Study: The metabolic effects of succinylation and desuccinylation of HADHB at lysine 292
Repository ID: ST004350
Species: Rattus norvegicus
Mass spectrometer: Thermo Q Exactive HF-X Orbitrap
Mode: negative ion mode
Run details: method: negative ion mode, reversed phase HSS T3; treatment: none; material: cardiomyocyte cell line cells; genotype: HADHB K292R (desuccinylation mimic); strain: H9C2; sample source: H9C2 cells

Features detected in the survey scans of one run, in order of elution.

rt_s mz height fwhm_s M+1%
221 135.0441 5.2e6 8 10
221 120.0446 4.7e6 5 8
221 241.1062 1.3e6 8 -
221 225.0073 1.1e6 7 -
221 96.9757 8.7e5 38 -
222 153.0293 4.8e5 10 -
223 155.0009 1.8e6 86 -
223 162.8927 6.4e5 102 -
223 253.0739 4.9e5 21 -
224 119.0490 5.4e5 11 -
224 618.9217 4.4e5 24 -
224 136.0156 2.6e6 6 -
224 445.6737 1.9e6 6 53
224 892.3517 9.9e5 5 34
225 207.0111 1.4e6 8 -
225 136.0394 1.2e6 7 -
225 144.0736 6.4e5 20 -
226 187.0065 1.5e6 8 -
226 476.1686 8.9e5 8 -
226 234.1579 4.0e5 81 -
227 631.2694 5.3e5 7 -
227 143.9902 4.4e5 52 -
227 110.8979 4.4e5 27 -
227 185.1177 1.3e6 168 -
227 202.0901 1.1e6 4 -
228 228.0690 1.4e6 8 -
228 513.1552 8.7e5 9 -
228 146.0239 7.6e5 12 -
228 158.9379 4.3e5 83 -
228 169.0112 4.3e5 62 -
228 240.9770 4.3e5 17 -
229 189.0330 1.2e6 5 -
229 155.0455 9.6e5 6 -
229 252.9774 5.7e5 5 -
229 181.0503 5.2e5 12 -
229 645.3257 4.3e5 5 111
230 106.0400 1.3e6 9 -
230 177.0550 1.0e6 8 -
230 255.0090 1.0e6 5 -
230 367.1737 5.9e5 4 -
